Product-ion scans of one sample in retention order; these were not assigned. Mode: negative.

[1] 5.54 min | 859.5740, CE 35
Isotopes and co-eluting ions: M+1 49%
97.025 8
112.985 100
142.912 10
187.098 13
190.187 12
212.097 12
339.653 15
734.517 16
781.465 20

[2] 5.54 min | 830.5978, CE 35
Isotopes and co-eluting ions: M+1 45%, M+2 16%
103.084 4
139.882 6
191.234 6
229.018 7
256.104 8
256.989 7
488.420 34
506.431 31
536.438 22
745.582 100

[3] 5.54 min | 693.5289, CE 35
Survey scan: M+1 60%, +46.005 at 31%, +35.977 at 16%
81.042 10
97.941 8
97.944 10
105.021 8
259.038 8
295.282 9
321.003 8
517.461 12
629.524 12
647.333 15
647.534 13
693.528 100

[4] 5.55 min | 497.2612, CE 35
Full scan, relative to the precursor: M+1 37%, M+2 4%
272.040 5
313.042 1
327.058 1
497.261 100

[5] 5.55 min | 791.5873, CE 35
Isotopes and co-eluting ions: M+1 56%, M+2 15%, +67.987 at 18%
130.086 7
168.113 7
186.123 5
198.123 1
199.180 1
243.170 2
312.264 3
336.325 3
381.285 1
405.347 4
425.275 6
488.420 33
506.430 36
506.474 1
536.440 19
570.499 1
671.583 1
745.582 100

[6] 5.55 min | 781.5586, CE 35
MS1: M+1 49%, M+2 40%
130.086 9
148.022 2
168.113 9
186.124 8
243.171 2
260.192 2
312.263 4
336.325 4
381.283 2
405.346 5
425.275 9
488.420 42
506.430 49
536.440 18
544.672 2
576.196 2
745.582 100
781.558 70

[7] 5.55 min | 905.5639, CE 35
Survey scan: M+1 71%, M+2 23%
100.933 69
115.920 44
121.902 3
147.877 4
158.975 100
164.821 5
216.176 5
230.194 5
303.353 5
338.397 5
344.088 6
387.351 5
435.733 5
441.157 6
760.082 6
857.219 6
891.671 6

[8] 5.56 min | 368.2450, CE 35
77.018 22
199.045 36
224.076 59
280.147 26
296.097 75
304.929 30
324.092 100

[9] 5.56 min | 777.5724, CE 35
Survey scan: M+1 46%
118.161 13
140.140 16
151.813 16
152.811 16
198.140 19
228.044 23
440.672 24
538.224 22
649.615 22
731.566 100
753.072 28

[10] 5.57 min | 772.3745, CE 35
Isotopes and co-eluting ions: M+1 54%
87.015 11
100.933 56
115.920 36
135.993 23
158.975 78
160.875 21
261.997 36
462.286 57
480.676 28
536.600 34
594.382 100
726.480 97

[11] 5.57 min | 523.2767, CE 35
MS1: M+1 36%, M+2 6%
112.985 3
125.088 2
171.875 2
174.956 2
180.112 2
272.040 3
327.058 3
354.184 2
409.164 2
474.258 3
478.656 2
523.277 100

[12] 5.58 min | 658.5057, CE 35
180.963 2
232.141 2
317.198 3
349.153 3
375.237 17
457.722 3
462.284 16
480.295 100
571.300 3
596.320 3
612.392 53
658.506 27

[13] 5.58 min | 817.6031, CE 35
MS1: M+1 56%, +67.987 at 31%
88.981 3
125.919 4
157.062 4
168.113 7
177.184 6
182.842 7
416.158 6
514.436 51
532.446 32
562.456 14
586.162 7
767.285 6
770.614 7
771.597 100

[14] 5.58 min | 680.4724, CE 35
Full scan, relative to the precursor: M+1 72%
144.163 17
156.887 16
254.282 19
269.918 18
303.148 19
327.765 18
328.839 17
473.848 19
558.451 100
602.443 43
610.129 17
621.541 20

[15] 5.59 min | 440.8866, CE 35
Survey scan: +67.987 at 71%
146.961 24
165.085 23
174.955 100
224.052 24
266.716 23
280.719 23
304.913 80
312.347 26
329.747 22
330.758 23

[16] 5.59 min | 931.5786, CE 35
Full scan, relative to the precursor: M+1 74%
100.933 77
115.858 36
115.920 42
123.983 34
131.891 38
146.826 39
151.157 39
158.974 100
212.956 42
261.060 51
339.845 43
370.069 54
388.355 54
440.386 53
769.346 71

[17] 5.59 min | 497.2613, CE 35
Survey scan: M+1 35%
90.091 1
194.198 1
257.075 1
272.040 4
273.049 1
288.125 1
357.024 1
358.248 1
373.727 1
391.233 1
403.822 1
458.111 1
462.429 1
497.261 100

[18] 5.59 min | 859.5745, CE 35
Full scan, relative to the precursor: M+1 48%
100.895 9
107.105 12
112.985 100
164.891 17
185.209 14
202.884 17
294.273 18
395.045 16
413.426 16
857.670 20

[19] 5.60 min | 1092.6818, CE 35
131.960 23
141.062 17
141.982 18
146.193 20
222.824 23
590.493 24
729.945 24
737.777 25
912.474 23
1015.689 31
1035.392 24
1059.699 100

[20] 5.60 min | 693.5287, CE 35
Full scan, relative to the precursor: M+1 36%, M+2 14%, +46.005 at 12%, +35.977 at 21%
86.912 2
198.880 2
342.196 2
404.162 2
433.007 2
517.460 20
564.222 2
629.519 4
647.332 4
647.533 7
651.209 3
693.528 100

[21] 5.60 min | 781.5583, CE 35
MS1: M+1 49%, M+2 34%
94.122 2
130.086 6
137.866 2
151.868 2
167.936 3
168.113 10
186.123 5
294.710 3
405.347 3
419.852 3
425.276 6
488.420 43
506.431 35
536.441 12
742.578 3
745.582 100
781.558 71

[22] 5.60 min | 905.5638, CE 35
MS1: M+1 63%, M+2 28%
100.933 85
103.860 7
109.916 6
115.920 51
158.975 100
173.835 10
200.863 9
206.067 8
517.470 11
569.875 11
739.030 11
778.335 11

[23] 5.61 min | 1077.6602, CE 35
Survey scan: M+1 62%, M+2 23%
147.178 5
171.944 6
293.366 6
389.076 6
394.177 6
410.776 6
419.744 6
461.410 6
478.916 6
510.488 6
510.732 6
539.929 7
554.241 6
617.609 6
1031.654 100

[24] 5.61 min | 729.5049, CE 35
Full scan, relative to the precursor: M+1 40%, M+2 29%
105.083 7
105.871 8
112.001 8
448.294 8
517.463 10
543.540 8
693.533 100
708.155 8

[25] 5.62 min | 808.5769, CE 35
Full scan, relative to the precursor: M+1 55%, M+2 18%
112.021 27
112.985 46
135.108 29
179.967 35
188.067 35
291.889 42
365.819 48
502.544 46
503.301 53
611.334 50
762.424 47
772.603 100
808.578 93

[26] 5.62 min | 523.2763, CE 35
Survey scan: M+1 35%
111.094 4
112.985 8
182.802 4
212.095 4
251.270 5
279.328 4
510.317 5
523.278 100

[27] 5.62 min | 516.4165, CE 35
81.985 80
91.117 85
116.090 90
139.853 87
164.150 91
175.959 91
196.113 81
308.143 88
316.938 87
409.312 100
419.071 81
465.437 94

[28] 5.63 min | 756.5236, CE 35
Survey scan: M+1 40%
92.099 53
112.985 62
131.960 70
134.050 72
153.836 82
342.942 100

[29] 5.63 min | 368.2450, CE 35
62.895 17
103.864 15
116.918 15
123.968 16
131.114 18
139.828 17
142.933 17
184.818 18
199.044 28
224.076 62
251.997 17
258.017 13
264.124 16
268.064 17
296.097 59
324.092 100

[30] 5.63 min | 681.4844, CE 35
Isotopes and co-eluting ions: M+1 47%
80.097 12
100.933 74
115.920 36
124.989 12
135.995 13
158.974 100
168.091 12
174.164 11
320.134 12
347.670 12
463.936 11

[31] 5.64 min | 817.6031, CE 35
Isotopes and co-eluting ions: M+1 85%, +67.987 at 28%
99.134 6
134.986 7
145.853 10
157.876 11
168.113 10
186.073 10
199.100 9
240.862 10
371.203 10
453.047 11
506.294 12
514.435 41
522.493 13
532.446 33
562.455 18
771.598 100

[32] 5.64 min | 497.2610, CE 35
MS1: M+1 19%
82.031 3
82.095 3
110.103 4
127.972 3
181.987 3
230.289 3
242.275 3
298.142 4
456.494 3
497.261 100

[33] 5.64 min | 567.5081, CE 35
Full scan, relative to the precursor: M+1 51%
125.165 73
148.097 76
158.978 100
171.825 92

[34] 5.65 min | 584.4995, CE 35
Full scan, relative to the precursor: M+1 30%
78.093 85
80.947 85
147.055 79
162.082 87
167.848 77
170.932 88
212.860 85
216.966 95
454.912 87
503.298 100

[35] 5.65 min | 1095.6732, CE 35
180.964 76
226.278 84
231.929 79
440.743 95
471.143 95
712.850 96
763.096 100
825.917 95
863.345 87

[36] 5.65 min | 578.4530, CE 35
86.945 33
91.900 34
240.947 36
422.926 32
447.289 33
542.478 100
578.451 50

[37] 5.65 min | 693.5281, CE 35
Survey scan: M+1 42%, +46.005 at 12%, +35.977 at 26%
97.109 1
138.817 1
147.809 1
168.879 1
195.823 1
276.325 1
409.302 1
517.460 22
603.691 1
629.520 2
647.336 1
647.536 2
693.528 100

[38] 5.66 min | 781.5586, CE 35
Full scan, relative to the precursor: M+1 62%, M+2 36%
96.049 8
105.052 9
108.923 9
109.858 8
111.068 9
127.865 11
140.912 12
148.955 10
149.831 12
154.191 12
157.152 12
171.944 11
217.140 13
254.779 13
258.919 13
489.427 17
522.470 14
746.586 100

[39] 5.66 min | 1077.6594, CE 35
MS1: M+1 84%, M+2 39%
108.955 5
210.244 9
273.797 8
281.983 8
313.724 9
365.161 10
532.920 10
864.558 11
1031.654 100

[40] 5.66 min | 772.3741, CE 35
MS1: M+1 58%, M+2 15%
100.933 44
107.082 12
115.920 17
134.970 16
135.155 17
158.975 59
197.123 21
240.875 21
251.164 21
264.206 20
328.097 21
462.285 62
580.492 23
594.381 100
726.479 55

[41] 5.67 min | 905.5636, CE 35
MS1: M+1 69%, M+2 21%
100.933 100
115.920 52
148.147 18
158.975 79
402.475 21
460.800 25
531.087 23

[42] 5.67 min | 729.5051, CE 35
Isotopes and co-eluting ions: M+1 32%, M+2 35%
90.860 7
97.018 7
195.879 6
289.801 7
693.534 100

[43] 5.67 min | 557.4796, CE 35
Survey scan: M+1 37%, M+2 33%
84.026 71
148.956 100
173.821 79
231.162 70
352.683 76
392.457 79
394.775 78

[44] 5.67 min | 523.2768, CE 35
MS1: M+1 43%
112.984 3
119.961 3
141.922 3
162.995 3
242.029 3
272.040 4
328.397 3
371.865 3
516.626 3
523.277 100

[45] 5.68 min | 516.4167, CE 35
109.947 75
118.073 74
122.107 80
174.955 96
209.165 86
328.691 88
330.904 100

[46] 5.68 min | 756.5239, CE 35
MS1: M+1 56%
156.892 68
291.364 80
444.277 84
460.326 83
497.032 77
575.861 89
669.625 100
716.273 81

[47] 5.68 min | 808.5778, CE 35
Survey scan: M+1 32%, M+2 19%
115.882 24
126.077 29
128.932 34
130.153 32
151.855 39
159.121 37
167.140 38
235.007 38
235.083 41
247.060 39
305.270 41
338.958 42
399.056 52
630.317 81
694.539 49
762.421 100
772.606 87
808.581 87

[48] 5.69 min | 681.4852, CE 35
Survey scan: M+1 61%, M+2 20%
100.933 90
115.920 43
158.974 100
199.816 12
206.918 10
211.147 9
233.261 11
278.872 9
287.775 10
449.736 9

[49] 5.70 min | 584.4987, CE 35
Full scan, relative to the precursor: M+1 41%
121.917 81
143.928 89
336.183 84
443.900 89
467.911 100

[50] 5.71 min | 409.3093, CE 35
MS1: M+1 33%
68.930 4
68.932 4
71.895 5
200.116 4
257.785 4
409.310 100

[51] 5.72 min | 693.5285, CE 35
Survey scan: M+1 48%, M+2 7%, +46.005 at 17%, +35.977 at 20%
88.919 5
93.097 5
112.888 6
170.095 4
214.176 5
256.267 4
271.810 5
421.232 5
517.460 24
629.522 6
647.529 14
693.528 100

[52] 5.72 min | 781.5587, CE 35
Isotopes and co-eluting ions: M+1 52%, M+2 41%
108.886 5
126.025 5
140.059 6
175.952 7
180.055 7
186.123 7
214.112 7
225.850 7
246.291 8
488.419 13
492.264 8
502.436 32
520.446 28
550.249 9
550.457 11
721.970 8
745.582 100
781.559 64

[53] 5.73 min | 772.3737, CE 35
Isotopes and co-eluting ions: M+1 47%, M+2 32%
89.883 8
94.970 9
97.032 10
99.102 11
100.933 61
103.874 10
115.920 22
129.030 11
158.974 63
237.740 16
461.952 16
462.284 64
521.972 23
594.380 100
594.439 17
726.477 84

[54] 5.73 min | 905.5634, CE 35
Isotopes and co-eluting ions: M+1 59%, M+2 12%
100.933 100
115.920 44
143.831 30
158.975 82
300.983 28
539.319 31

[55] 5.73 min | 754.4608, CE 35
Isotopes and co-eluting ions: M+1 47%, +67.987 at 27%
90.002 8
136.038 10
155.097 13
158.942 13
168.038 11
200.124 14
202.169 17
213.922 15
253.216 100
354.099 18
429.263 21
588.126 17
620.919 15
664.869 17
686.474 61
708.555 25

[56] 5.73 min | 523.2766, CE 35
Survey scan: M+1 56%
112.985 8
163.997 6
166.189 6
170.875 6
319.281 7
473.503 7
491.779 7
523.277 100

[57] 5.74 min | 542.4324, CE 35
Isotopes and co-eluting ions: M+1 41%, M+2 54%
133.069 85
149.063 86
181.051 100
256.296 92
280.979 87
283.043 99
333.940 85
417.891 81
427.420 92
449.231 90
530.695 90

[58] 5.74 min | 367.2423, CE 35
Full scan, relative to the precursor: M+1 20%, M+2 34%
85.081 17
199.045 25
216.749 18
224.076 58
237.876 17
296.097 51
324.092 100

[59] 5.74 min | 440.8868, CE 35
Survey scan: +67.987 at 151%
146.960 30
174.955 100
276.087 19
304.912 77
373.219 16

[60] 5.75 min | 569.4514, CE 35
127.836 6
391.232 100
419.838 7
442.792 7
494.816 6
517.787 6
523.330 29

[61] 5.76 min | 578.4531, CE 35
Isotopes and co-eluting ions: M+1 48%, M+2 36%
111.879 25
147.177 23
175.924 22
296.785 25
460.652 29
542.477 100
578.452 47

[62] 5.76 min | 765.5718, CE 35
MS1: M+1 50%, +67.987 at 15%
102.956 3
116.071 5
128.913 4
162.168 6
211.220 6
231.767 6
347.267 6
457.916 6
476.421 23
494.431 27
524.442 16
629.523 7
657.299 6
719.378 8
719.568 100

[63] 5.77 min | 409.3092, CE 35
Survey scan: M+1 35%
79.910 2
92.928 3
96.020 3
110.996 3
284.803 3
399.758 3
404.067 3
409.309 100

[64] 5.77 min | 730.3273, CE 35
100.933 21
158.976 47
160.151 10
187.227 12
389.885 12
462.289 79
552.338 68
594.386 51
602.784 13
621.802 12
684.436 100

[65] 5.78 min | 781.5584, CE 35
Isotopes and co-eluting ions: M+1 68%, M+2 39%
97.853 6
99.077 7
112.985 9
120.849 9
122.986 9
196.208 12
196.990 11
245.137 13
298.700 14
308.337 14
339.372 12
370.383 14
485.172 13
502.436 48
515.026 14
520.446 35
745.581 100
781.558 96

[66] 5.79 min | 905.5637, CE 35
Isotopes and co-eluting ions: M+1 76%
95.911 25
97.950 25
98.853 24
99.925 31
100.933 55
113.123 29
115.920 38
118.966 29
133.874 35
142.905 36
158.975 100
209.840 47
335.287 43
392.164 45
540.436 48
778.786 60

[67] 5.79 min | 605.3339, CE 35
100.933 91
112.985 15
115.920 67
142.898 14
158.975 100
177.890 14

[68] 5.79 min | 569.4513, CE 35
94.021 9
181.104 8
211.217 9
261.779 9
391.232 100
423.337 9
470.356 8
523.330 56
564.725 10

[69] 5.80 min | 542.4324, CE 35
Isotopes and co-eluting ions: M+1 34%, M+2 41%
262.998 75
275.314 77
288.075 75
399.797 79
475.653 100
493.947 80
495.352 79
501.192 98

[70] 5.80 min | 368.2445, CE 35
92.042 29
112.137 26
156.998 28
178.123 25
199.045 32
224.076 95
268.066 32
296.097 50
324.092 100
355.979 26

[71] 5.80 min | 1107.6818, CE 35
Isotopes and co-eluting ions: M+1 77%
159.105 24
186.955 25
188.835 27
718.919 31
1067.433 39
1071.706 100
1094.294 39

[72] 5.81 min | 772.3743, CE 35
100.933 75
105.025 15
105.890 14
115.920 20
145.067 25
158.107 20
158.974 64
167.806 24
177.074 24
240.129 25
242.963 23
282.796 24
336.819 25
411.743 26
421.264 25
462.285 82
594.380 100
726.479 81

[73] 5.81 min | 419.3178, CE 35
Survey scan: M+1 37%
89.024 100
148.956 43
216.943 19
271.758 19
274.292 25
286.743 18
352.754 22
357.281 40
375.274 30
393.772 22

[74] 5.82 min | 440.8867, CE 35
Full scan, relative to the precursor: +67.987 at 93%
68.023 22
90.890 20
138.087 20
146.961 41
152.158 21
174.955 98
304.912 100
339.228 23

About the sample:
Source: Homo sapiens
Instrument: Obitrap ID-X Tribrid
Study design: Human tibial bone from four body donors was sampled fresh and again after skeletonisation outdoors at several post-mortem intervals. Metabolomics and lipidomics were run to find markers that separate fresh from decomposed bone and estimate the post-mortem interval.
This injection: material: tibial bone; method: HILIC, negative ESI, metabolomics; time: 834 days post-mortem; clinical group: deceased body donor; decomposition stage: Skeletonised
Study: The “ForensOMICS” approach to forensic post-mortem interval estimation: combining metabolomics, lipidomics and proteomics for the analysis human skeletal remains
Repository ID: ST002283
